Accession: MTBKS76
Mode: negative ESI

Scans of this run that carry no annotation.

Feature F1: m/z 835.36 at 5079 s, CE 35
589.89 (1%)
591.90 (2%)
592.84 (2%)
599.38 (100%)
600.32 (36%)
601.33 (6%)
602.36 (2%)

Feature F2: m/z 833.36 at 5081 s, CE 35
340.90 (2%)
590.00 (6%)
591.95 (2%)
599.36 (100%)
600.34 (28%)
758.57 (1%)
773.98 (2%)
776.12 (1%)

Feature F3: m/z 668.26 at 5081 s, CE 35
202.05 (10%)
219.96 (3%)
244.16 (10%)
262.08 (77%)
263.05 (4%)
276.06 (5%)
303.93 (11%)
306.79 (8%)
321.57 (3%)
387.27 (3%)
399.07 (4%)
405.20 (29%)
406.24 (7%)
429.22 (3%)
446.97 (100%)
448.08 (13%)
465.23 (30%)
466.13 (3%)
504.73 (3%)
600.81 (3%)
607.74 (5%)
608.82 (48%)
609.66 (9%)
610.65 (26%)
611.82 (11%)
622.31 (3%)
626.10 (26%)
627.13 (5%)

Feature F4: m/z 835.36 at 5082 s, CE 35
590.27 (2%)
591.73 (2%)
599.35 (100%)
600.34 (30%)
601.39 (8%)
754.80 (1%)

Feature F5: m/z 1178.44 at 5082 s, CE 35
405.28 (2%)
422.92 (2%)
447.08 (2%)
465.16 (18%)
506.95 (15%)
507.99 (3%)
524.81 (18%)
525.92 (3%)
608.07 (11%)
609.10 (2%)
625.83 (4%)
668.10 (100%)
669.15 (20%)
709.96 (54%)
711.09 (13%)
727.99 (6%)
1076.96 (1%)

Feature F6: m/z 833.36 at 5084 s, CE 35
589.84 (7%)
591.18 (3%)
591.93 (2%)
599.26 (100%)
600.29 (32%)
758.83 (1%)

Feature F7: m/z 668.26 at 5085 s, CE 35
202.02 (12%)
244.13 (8%)
262.01 (73%)
262.97 (10%)
303.79 (9%)
304.87 (4%)
306.81 (4%)
321.38 (3%)
321.98 (3%)
368.51 (2%)
405.10 (25%)
445.80 (2%)
447.02 (100%)
447.99 (20%)
465.09 (33%)
466.09 (6%)
478.67 (3%)
589.29 (3%)
608.13 (8%)
608.82 (41%)
609.81 (13%)
610.83 (26%)
611.71 (18%)
624.58 (4%)
625.58 (5%)
626.19 (32%)
627.19 (8%)
649.50 (2%)

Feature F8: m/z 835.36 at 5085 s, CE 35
340.93 (2%)
589.98 (3%)
591.93 (3%)
599.29 (100%)
600.28 (33%)
601.31 (8%)
602.44 (2%)

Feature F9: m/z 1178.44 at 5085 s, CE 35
405.12 (3%)
422.75 (1%)
447.14 (2%)
465.07 (17%)
507.03 (24%)
508.10 (2%)
524.81 (20%)
525.85 (3%)
608.18 (11%)
609.22 (2%)
625.79 (5%)
668.14 (100%)
669.14 (31%)
709.97 (70%)
711.02 (11%)
727.83 (7%)
935.66 (1%)

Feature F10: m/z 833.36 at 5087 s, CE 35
589.86 (9%)
591.97 (4%)
599.27 (100%)
600.32 (35%)
775.58 (1%)

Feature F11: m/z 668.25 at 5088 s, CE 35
202.00 (13%)
220.07 (2%)
244.08 (10%)
257.89 (3%)
262.02 (73%)
263.06 (7%)
276.09 (5%)
303.93 (11%)
304.87 (4%)
306.91 (4%)
308.00 (2%)
321.97 (3%)
374.97 (3%)
387.24 (2%)
405.04 (26%)
444.86 (2%)
447.00 (100%)
448.06 (15%)
465.16 (24%)
504.84 (3%)
598.59 (2%)
608.63 (46%)
609.66 (19%)
610.74 (39%)
611.84 (11%)
626.02 (27%)
627.03 (13%)
650.17 (2%)

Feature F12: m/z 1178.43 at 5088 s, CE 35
405.29 (4%)
422.82 (2%)
447.10 (3%)
465.09 (12%)
466.23 (4%)
506.44 (2%)
507.06 (17%)
508.12 (2%)
524.89 (18%)
526.14 (2%)
608.09 (11%)
609.27 (2%)
625.74 (3%)
626.90 (1%)
668.07 (100%)
669.16 (25%)
709.43 (4%)
710.09 (63%)
711.09 (13%)
727.85 (4%)
1078.11 (1%)
1161.78 (2%)

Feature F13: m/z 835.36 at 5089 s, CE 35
340.87 (1%)
589.81 (2%)
591.97 (3%)
599.27 (100%)
600.29 (27%)
601.48 (7%)

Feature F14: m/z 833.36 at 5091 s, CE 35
340.87 (2%)
460.71 (1%)
589.86 (9%)
591.94 (3%)
599.35 (100%)
600.44 (29%)
758.89 (1%)
774.85 (1%)

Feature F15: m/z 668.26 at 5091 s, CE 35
202.09 (17%)
219.72 (2%)
244.09 (6%)
262.06 (74%)
263.01 (7%)
304.00 (14%)
304.93 (3%)
306.86 (3%)
321.28 (5%)
322.09 (4%)
399.22 (2%)
404.15 (2%)
405.19 (24%)
406.19 (4%)
433.63 (3%)
447.05 (100%)
448.09 (17%)
465.11 (27%)
466.07 (6%)
477.78 (6%)
479.08 (3%)
608.76 (43%)
609.77 (10%)
610.75 (29%)
611.83 (6%)
624.27 (3%)
626.14 (27%)
627.24 (10%)

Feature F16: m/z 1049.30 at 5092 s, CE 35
321.55 (1%)
422.69 (4%)
465.13 (7%)
465.93 (1%)
507.01 (18%)
508.12 (2%)
524.76 (23%)
525.88 (2%)
608.05 (3%)
609.08 (2%)
625.34 (3%)
625.98 (8%)
668.09 (82%)
669.04 (8%)
709.96 (100%)
711.09 (10%)
727.83 (25%)
828.07 (1%)

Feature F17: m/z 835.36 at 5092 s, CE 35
589.94 (4%)
591.90 (2%)
599.29 (100%)
600.27 (34%)
601.31 (7%)
602.27 (1%)

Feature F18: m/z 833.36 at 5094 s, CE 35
340.74 (1%)
460.60 (1%)
462.80 (1%)
589.92 (6%)
591.37 (2%)
592.09 (6%)
599.34 (100%)
600.40 (32%)
611.30 (1%)
715.23 (2%)
759.02 (1%)
776.24 (1%)

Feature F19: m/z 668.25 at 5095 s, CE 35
201.90 (6%)
244.11 (14%)
262.02 (89%)
263.04 (5%)
269.15 (3%)
303.83 (18%)
304.78 (8%)
306.98 (5%)
378.70 (2%)
405.20 (21%)
406.36 (6%)
428.91 (5%)
435.73 (11%)
447.01 (100%)
448.02 (14%)
465.04 (35%)
465.84 (9%)
476.55 (3%)
477.74 (2%)
530.86 (3%)
608.02 (12%)
608.83 (45%)
609.72 (10%)
610.77 (50%)
611.79 (9%)
624.45 (4%)
625.98 (27%)
627.19 (15%)

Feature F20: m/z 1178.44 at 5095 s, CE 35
386.95 (1%)
405.10 (3%)
406.14 (1%)
422.97 (2%)
446.99 (2%)
465.10 (15%)
466.12 (1%)
506.94 (17%)
507.94 (3%)
524.89 (20%)
526.17 (2%)
607.99 (10%)
609.10 (1%)
625.86 (5%)
668.08 (100%)
669.10 (17%)
709.98 (59%)
711.09 (10%)
727.93 (5%)
1077.15 (2%)
1078.29 (1%)
1157.55 (2%)

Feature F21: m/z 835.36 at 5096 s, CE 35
340.93 (2%)
342.71 (2%)
589.96 (4%)
591.19 (3%)
592.02 (1%)
593.01 (2%)
599.28 (100%)
600.28 (32%)
601.40 (7%)
602.51 (2%)
775.09 (1%)

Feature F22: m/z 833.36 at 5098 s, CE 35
589.62 (21%)
599.40 (100%)
600.60 (50%)
653.07 (20%)
816.75 (22%)

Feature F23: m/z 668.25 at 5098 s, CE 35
201.85 (12%)
244.13 (17%)
256.06 (4%)
262.09 (79%)
263.18 (4%)
271.12 (4%)
303.95 (21%)
306.86 (8%)
318.85 (8%)
399.91 (3%)
405.18 (26%)
406.10 (5%)
409.87 (3%)
445.77 (4%)
447.10 (100%)
447.98 (7%)
465.16 (40%)
466.13 (8%)
577.09 (4%)
598.76 (5%)
608.60 (27%)
610.82 (35%)
611.89 (19%)
617.54 (5%)
623.99 (6%)
624.69 (5%)
626.15 (31%)
626.99 (9%)

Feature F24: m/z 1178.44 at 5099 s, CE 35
405.00 (4%)
422.74 (3%)
423.80 (2%)
465.09 (16%)
465.86 (2%)
506.90 (16%)
507.92 (3%)
524.90 (18%)
526.11 (1%)
548.03 (1%)
608.18 (8%)
609.11 (1%)
625.75 (3%)
626.95 (2%)
668.06 (100%)
669.14 (18%)
695.02 (1%)
709.40 (6%)
710.02 (47%)
711.00 (18%)
727.84 (4%)
780.69 (1%)
794.84 (1%)
1076.83 (2%)
1078.37 (2%)
1103.97 (1%)

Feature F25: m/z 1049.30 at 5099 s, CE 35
321.92 (3%)
422.64 (4%)
435.21 (1%)
465.15 (15%)
506.91 (20%)
507.92 (1%)
524.82 (23%)
526.21 (2%)
608.12 (5%)
609.16 (2%)
625.80 (9%)
668.17 (97%)
669.11 (8%)
709.96 (100%)
711.09 (19%)
727.49 (4%)
728.11 (23%)
729.01 (1%)
820.30 (2%)
828.84 (1%)
850.17 (2%)
947.97 (1%)
971.09 (1%)
1004.04 (1%)

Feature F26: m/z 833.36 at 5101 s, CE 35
341.03 (2%)
462.79 (1%)
589.88 (8%)
591.88 (2%)
599.35 (100%)
600.35 (28%)
612.94 (2%)
714.93 (1%)
743.84 (2%)
758.92 (1%)
773.97 (2%)
774.94 (2%)

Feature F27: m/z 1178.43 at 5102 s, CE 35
405.01 (4%)
422.88 (4%)
447.17 (4%)
465.15 (21%)
465.94 (3%)
506.95 (22%)
507.80 (5%)
524.77 (25%)
525.75 (6%)
608.06 (12%)
609.30 (2%)
625.75 (6%)
626.78 (1%)
668.15 (100%)
669.22 (22%)
709.97 (70%)
711.00 (16%)
727.74 (5%)
728.44 (2%)
834.15 (1%)
934.70 (1%)
955.81 (1%)
1077.10 (2%)
1078.43 (1%)
1120.55 (2%)

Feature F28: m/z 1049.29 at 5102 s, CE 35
303.90 (1%)
321.95 (4%)
465.26 (12%)
506.91 (20%)
524.70 (22%)
525.93 (2%)
549.02 (1%)
608.18 (10%)
625.04 (1%)
625.74 (5%)
626.35 (4%)
668.09 (100%)
669.13 (10%)
709.97 (94%)
711.00 (9%)
727.84 (30%)
795.03 (1%)
828.76 (3%)
891.16 (1%)
934.18 (1%)
947.02 (3%)
969.04 (2%)
970.11 (1%)
1001.85 (1%)
1032.41 (1%)

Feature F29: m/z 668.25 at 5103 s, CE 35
201.94 (15%)
219.58 (8%)
244.12 (13%)
262.06 (93%)
275.96 (5%)
303.99 (17%)
305.10 (9%)
306.08 (7%)
306.92 (13%)
321.83 (8%)
368.04 (6%)
405.20 (51%)
405.92 (11%)
447.09 (100%)
448.23 (27%)
465.02 (58%)
466.15 (7%)
478.09 (6%)
506.45 (8%)
507.07 (9%)
594.10 (5%)
608.61 (51%)
609.86 (30%)
610.78 (39%)
611.77 (16%)
616.57 (7%)
626.07 (37%)
627.38 (6%)
